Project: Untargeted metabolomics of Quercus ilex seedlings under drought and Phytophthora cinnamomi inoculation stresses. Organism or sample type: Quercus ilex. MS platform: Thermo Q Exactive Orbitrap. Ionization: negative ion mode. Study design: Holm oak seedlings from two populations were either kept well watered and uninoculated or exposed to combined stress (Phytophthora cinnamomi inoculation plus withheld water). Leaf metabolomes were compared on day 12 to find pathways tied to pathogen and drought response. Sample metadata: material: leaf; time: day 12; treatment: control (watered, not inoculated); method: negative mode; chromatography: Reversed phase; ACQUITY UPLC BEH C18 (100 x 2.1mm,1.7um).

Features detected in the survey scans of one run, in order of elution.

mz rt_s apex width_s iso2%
309.0354 327 1.0e6 3 -
325.0513 327 9.9e5 3 -
539.2131 327 9.7e5 3 -
389.1242 327 8.9e5 4 -
427.1370 327 8.6e5 3 -
605.1276 327 8.4e5 3 -
435.1298 327 8.1e5 3 -
575.1374 327 8.0e5 3 -
257.0454 327 7.4e5 3 -
573.1795 327 7.4e5 3 -
427.1817 327 6.9e5 4 -
441.1762 327 6.9e5 3 -
543.1273 327 6.7e5 3 -
401.1440 327 6.5e5 3 -
603.1713 327 5.4e5 6 -
553.1561 327 4.8e5 5 -
421.1137 328 1.8e6 5 -
467.1668 328 1.7e6 3 -
305.1140 328 1.5e6 3 -
675.2081 328 5.4e5 3 -
503.1180 328 4.8e5 4 -
203.1288 329 4.7e6 4 -
535.1064 329 2.5e6 3 -
649.1900 329 1.6e6 3 -
455.1768 329 1.4e6 4 -
665.2066 329 1.3e6 5 -
547.1569 329 6.6e5 3 -
375.1297 329 5.7e5 7 -
501.1953 330 4.7e6 5 -
549.1723 330 3.7e6 3 -
483.1615 330 2.7e6 4 -
645.2395 330 2.3e6 4 -
453.1764 330 9.6e5 3 -
444.0934 330 8.2e5 3 -
417.0437 330 6.6e5 3 -
393.1189 330 4.8e5 3 -
729.0914 330 4.2e6 3 13
633.2162 330 3.1e6 2 -
479.1554 330 2.6e6 4 -
679.2212 330 2.3e6 2 -
663.2056 330 2.2e6 2 -
507.1688 330 1.7e6 3 -
637.0805 330 1.4e6 4 -
613.0829 330 1.4e6 6 -
713.0753 330 1.3e6 6 -
593.1481 330 1.2e6 3 -
587.1400 330 8.3e5 3 -
521.2025 330 8.1e5 4 -
505.1569 330 7.4e5 3 -
491.1543 330 7.4e5 3 -
601.2066 330 6.9e5 6 -
527.1587 330 5.9e5 3 -
489.1598 330 5.8e5 5 -
179.0348 330 5.3e5 24 -
357.1189 330 5.0e5 7 -
399.1292 331 2.8e6 3 -
345.1339 331 1.8e6 2 -
413.1086 331 1.0e6 3 -
527.1012 331 9.1e5 3 -
423.1507 331 7.4e5 5 -
417.1400 331 6.5e5 4 -
499.2016 331 6.1e5 4 -
451.1033 332 3.8e6 3 -
577.2108 332 2.9e6 4 -
398.0877 332 1.6e6 4 -
553.1925 332 1.1e6 5 -
565.0958 332 1.0e6 4 -
671.2778 332 8.4e5 4 -
463.2163 332 6.6e5 3 -
561.1955 332 6.6e5 5 -
407.1708 332 6.4e5 3 -
365.1365 332 5.9e5 9 -
523.1816 333 4.8e6 3 -
397.1712 333 1.7e6 4 -
511.2398 333 1.4e6 3 -
451.1243 333 1.3e6 6 -
200.1291 333 9.9e5 3 -
591.1686 333 9.7e5 5 -
195.0661 333 9.2e5 6 -
327.1230 333 8.7e5 3 -
154.9735 333 7.0e5 7 -
465.1590 333 5.8e5 3 -
609.1478 333 5.4e5 7 -
152.9780 333 5.0e5 7 -
235.9259 334 2.2e6 113 -
591.1904 334 1.8e6 5 -
495.1872 334 1.7e6 3 -
273.0767 334 1.6e6 3 -
524.2061 334 1.4e6 7 -
531.1692 334 1.3e6 4 -
387.0695 334 1.2e6 3 -
166.9936 334 9.1e5 7 -
481.1349 334 9.0e5 6 -
539.2356 334 7.7e5 3 -
561.1588 334 6.8e5 3 -
565.1169 334 4.9e5 5 -
441.0824 335 3.5e6 3 -
112.9815 335 2.5e6 32 -
567.2080 335 2.4e6 4 -
477.0673 335 1.9e6 3 -
479.2132 335 1.5e6 7 -
660.2082 335 1.4e6 2 -
555.0749 335 1.3e6 3 -
449.0722 335 1.2e6 3 -
199.0974 335 9.5e5 3 -
487.1454 335 9.0e5 4 -
555.1691 335 5.6e5 6 -
347.1497 335 5.3e5 2 -
509.1658 335 2.0e6 3 -
427.1221 335 1.5e6 3 -
450.1403 335 1.4e6 3 -
457.1118 335 1.2e6 3 -
379.1970 335 1.1e6 3 -
623.1597 335 1.1e6 3 -
473.1280 335 1.0e6 3 -
491.1660 335 9.9e5 3 -
833.3078 335 8.1e5 6 -
781.2711 335 7.8e5 5 -
867.0893 336 4.2e6 3 -
605.2059 336 4.2e6 4 -
581.2235 336 2.7e6 9 -
589.1903 336 2.6e6 4 -
501.0286 336 2.0e6 4 -
247.0643 336 1.9e6 2 -
431.0251 336 1.4e6 3 -
491.2131 336 1.3e6 4 -
843.2868 336 1.2e6 4 -
521.1871 336 1.2e6 3 -
627.2284 336 1.1e6 3 -
449.0360 336 1.0e6 3 -
527.1905 336 8.4e5 4 29
541.2077 336 7.9e5 4 -
134.8945 336 7.7e5 3 -
531.2076 336 7.5e5 6 -
481.0620 336 7.4e5 3 -
463.0514 336 7.1e5 4 -
194.9056 336 4.8e5 5 -
487.3054 337 3.4e6 3 34
173.0817 337 2.0e6 4 -
441.1223 337 1.5e6 3 -
569.2643 337 1.5e6 2 -
514.3240 337 1.5e6 3 -
403.1604 337 1.1e6 5 -
559.2180 337 9.9e5 8 -
549.3056 337 9.7e5 3 -
361.1502 337 9.2e5 4 -
563.3113 337 8.5e5 2 -
555.2286 337 6.1e5 5 -
505.1924 338 3.3e6 4 33
537.1977 338 3.2e6 3 -
617.1329 338 2.9e6 6 6
583.2798 338 2.4e6 3 -
565.3212 338 2.4e6 3 -
555.2077 338 2.1e6 3 -
408.1506 338 1.5e6 3 -
671.2542 338 9.2e5 3 -
513.1580 338 9.2e5 3 -
509.2021 338 8.7e5 3 -
582.4235 338 7.5e5 3 -
615.2291 338 6.9e5 4 -
511.1199 338 6.8e5 4 -
571.1274 338 6.6e5 3 -
491.1925 338 6.4e5 3 -
477.1053 338 6.2e5 6 -
444.0721 338 6.0e5 3 -
385.1500 338 5.9e5 3 -
341.1236 338 5.6e5 4 -
593.2060 339 3.2e6 11 21
226.9783 339 3.1e6 99 -
112.9821 339 2.5e6 5 -
577.1901 339 2.3e6 4 -
242.9432 339 1.0e6 50 -
463.0862 339 9.6e5 4 -
417.1763 339 7.8e5 3 -
175.0973 339 7.4e5 3 -
515.1907 339 7.3e5 7 -
113.5572 339 5.0e5 23 -
493.1929 339 4.8e5 5 -
565.2288 340 1.7e6 2 -
611.2338 340 1.2e6 2 -
553.1925 340 8.6e5 3 -
545.1843 340 7.6e5 4 -
435.1868 340 7.4e5 4 -
533.1866 340 6.5e5 3 -
575.1750 340 5.2e5 4 -
563.1952 340 4.0e6 4 -
553.1745 340 1.8e6 3 -
449.2026 340 1.6e6 9 -
435.1293 340 5.8e5 3 -
551.2131 341 3.8e6 4 -
507.1689 341 3.3e6 4 -
471.1868 341 2.3e6 4 -
307.1395 341 2.2e6 7 -
547.1793 341 2.1e6 4 -
539.1742 341 1.9e6 3 -
393.1764 341 1.8e6 4 -
491.1533 341 1.6e6 4 -
417.1401 341 1.2e6 4 -
429.1528 341 9.4e5 4 -
535.1822 341 8.8e5 4 -
541.2075 341 8.5e5 3 -
110.9757 342 2.8e6 19 -
377.1604 342 2.4e6 3 -
259.1103 342 2.2e6 3 -
179.1076 342 1.8e6 3 -
523.1814 342 1.6e6 4 -
368.0559 342 1.4e6 3 -
337.1266 342 1.3e6 3 -
551.2340 342 9.3e5 5 -
441.1992 342 7.7e5 3 -
261.1074 342 6.5e5 3 -
201.1130 342 5.3e5 5 -
321.1103 342 5.0e5 3 -
607.2603 342 5.0e5 3 -
423.1659 343 3.8e6 3 -
521.1867 343 1.5e6 3 -
136.9912 343 1.3e6 3 -
527.1583 343 8.5e5 3 -
481.2294 343 7.9e5 2 -
879.2139 343 7.3e5 4 -
603.2061 343 6.7e5 4 -
637.1745 343 6.3e5 3 -
497.1481 343 5.7e5 3 -
508.2107 343 5.4e5 11 -
126.9049 343 5.1e5 71 -
621.1587 343 5.0e5 3 -
633.1951 343 4.9e5 3 -
649.2114 343 4.9e5 4 -
112.4181 343 4.8e5 16 -
451.1032 344 4.1e6 3 -
747.2714 344 1.9e6 3 -
551.1771 344 1.6e6 4 -
515.0437 344 1.2e6 7 -
895.1207 344 7.9e5 7 -
565.0960 344 7.8e5 3 -
491.0830 344 6.0e5 3 -
435.2232 344 4.4e6 4 -
375.1657 344 4.4e6 4 -
567.2080 344 3.0e6 3 -
489.1599 344 2.4e6 5 -
503.1771 344 2.3e6 7 -
503.2108 344 1.6e6 3 -
475.1817 344 1.3e6 4 -
443.1541 344 9.0e5 5 -
571.1642 344 8.2e5 4 -
501.1608 344 7.2e5 7 -
399.1292 344 5.8e5 4 -
479.2134 345 2.0e6 7 -
207.1024 345 1.1e6 3 -
499.1806 345 1.1e6 4 -
389.1450 345 9.8e5 7 -
477.0671 345 9.0e5 5 -
463.1822 345 7.7e5 4 -
565.1923 345 7.2e5 7 -
197.1181 345 7.1e5 4 -
467.1169 345 6.8e5 3 -
447.0896 345 5.5e5 5 -
515.1744 345 5.2e5 16 -
431.0591 346 4.6e6 4 -
555.2233 346 3.4e6 5 -
317.0662 346 2.8e6 4 -
619.2006 346 2.6e6 3 29
427.1218 346 2.0e6 4 -
473.1274 346 1.7e6 3 -
525.1971 346 1.6e6 3 -
361.0926 346 1.6e6 4 -
521.1662 346 1.5e6 5 -
457.1117 346 1.1e6 4 -
433.1702 346 1.0e6 5 -
603.1848 346 1.0e6 3 -
509.1637 346 9.4e5 3 -
154.9735 346 7.9e5 12 -
575.1968 346 6.5e5 5 -
299.1132 346 6.1e5 3 -
519.2077 346 5.7e5 7 -
555.1685 346 5.6e5 3 -
541.1845 346 5.5e5 3 -
595.1663 346 5.4e5 5 -
573.1975 346 5.2e5 5 -
481.1712 346 5.1e5 3 -
539.1534 346 4.9e5 3 -
495.0932 347 3.0e6 3 -
573.2336 347 2.7e6 5 -
393.1552 347 2.2e6 3 -
393.1765 347 2.0e6 4 -
403.1606 347 1.1e6 4 -
461.1654 347 9.8e5 4 -
521.2231 347 9.5e5 5 -
619.2392 347 8.6e5 7 -
470.1776 347 8.2e5 5 -
547.2011 347 5.7e5 7 -
641.2660 347 5.6e5 5 -
171.0661 347 5.5e5 11 -
673.2140 347 5.2e5 3 -
397.1713 347 5.0e5 3 -
577.2108 348 4.0e6 5 -
345.1187 348 1.9e6 4 -
511.2278 348 1.0e6 5 -
315.0720 348 9.4e5 4 -
471.1109 348 6.4e5 5 -
473.1657 348 6.1e5 4 -
401.0485 349 2.5e6 3 -
499.2021 349 2.1e6 4 -
441.1975 349 1.6e6 3 -
713.0967 349 7.4e5 3 -
811.2812 349 4.9e5 3 -
539.2342 349 2.9e6 5 -
447.1868 349 2.1e6 3 -
345.0975 349 1.3e6 3 -
545.1846 349 1.2e6 5 -
437.1661 349 1.1e6 3 -
651.2480 349 9.9e5 4 -
575.1737 349 8.0e5 3 -
517.1913 349 7.9e5 4 -
289.0715 349 6.5e5 4 -
435.0929 349 6.3e5 5 -
493.2289 349 6.2e5 5 -
379.1969 349 5.9e5 3 -
681.2368 349 5.2e5 4 -
629.1140 349 5.0e5 3 -
577.0807 350 2.8e6 4 -
531.0749 350 2.2e6 4 -
461.0724 350 2.0e6 3 -
561.0649 350 1.5e6 4 -
339.1420 350 9.1e5 3 -
261.1260 350 7.3e5 3 -
316.9935 351 2.7e6 3 -
331.0092 351 2.1e6 3 -
343.1393 351 1.9e6 4 -
623.2189 351 1.3e6 3 -
603.0048 351 1.2e6 3 -
481.1137 351 1.2e6 3 -
368.9859 351 1.1e6 4 -
349.0197 351 9.4e5 3 -
363.0355 351 8.1e5 3 -
344.9883 351 7.0e5 4 -
491.1918 351 6.8e5 5 -
347.0039 351 5.2e5 3 -
379.0303 351 4.9e5 3 -
527.1377 351 4.8e5 4 -
249.0799 352 3.9e6 4 -
451.1641 352 3.7e6 5 -
435.1084 352 3.6e6 4 -
549.1009 352 2.1e6 4 -
307.1395 352 1.5e6 3 -
501.1611 352 1.4e6 4 -
629.2199 352 8.3e5 3 -
412.1035 352 6.4e5 3 -
713.2657 352 5.8e5 4 -
539.2132 353 4.8e6 4 -
549.1221 353 3.6e6 3 -
112.9817 353 2.3e6 15 -
433.1136 353 1.9e6 3 -
605.1848 353 1.5e6 4 -
563.2334 353 1.3e6 5 -
653.2056 353 1.1e6 5 -
547.1065 353 1.0e6 3 -
511.1633 353 9.9e5 3 -
317.0664 353 9.0e5 4 -
497.2240 353 7.4e5 5 -
589.1695 353 6.2e5 4 -
479.1194 353 6.1e5 4 -
551.2339 353 5.1e5 9 -
567.2287 353 5.1e5 4 -
595.2602 353 3.6e6 7 6
493.0987 353 2.2e6 3 -
589.2293 353 1.8e6 5 -
315.0871 353 7.8e5 7 -
285.1341 353 6.6e5 8 -
429.1377 353 5.9e5 3 -
503.1172 353 5.4e5 3 -
567.2080 354 3.1e6 3 -
597.2186 354 1.7e6 7 -
207.1025 354 1.5e6 3 -
621.2370 354 1.2e6 4 -
521.2022 354 1.1e6 3 -
601.2291 354 9.9e5 6 -
551.2126 354 9.5e5 3 -
461.1066 354 8.6e5 9 -
355.1031 354 7.2e5 4 -
785.2478 354 7.0e5 3 -
519.1868 354 6.8e5 4 -
651.2265 354 6.3e5 3 -
237.1129 354 5.1e5 3 -
625.2134 355 4.6e6 3 -
183.1024 355 2.8e6 4 -
431.1919 355 2.2e6 7 -
523.2390 355 2.1e6 5 -
136.9912 355 2.0e6 4 -
447.1869 355 1.7e6 5 -
499.1794 355 1.6e6 6 -
693.2002 355 1.6e6 3 -
381.1317 355 1.5e6 4 -
631.2397 355 1.0e6 3 -
512.2434 355 9.7e5 3 -
225.1130 355 8.4e5 4 -
677.1845 355 8.2e5 3 -
197.1181 355 7.2e5 4 -
408.1510 355 5.7e5 6 -
511.1232 355 5.0e5 6 -
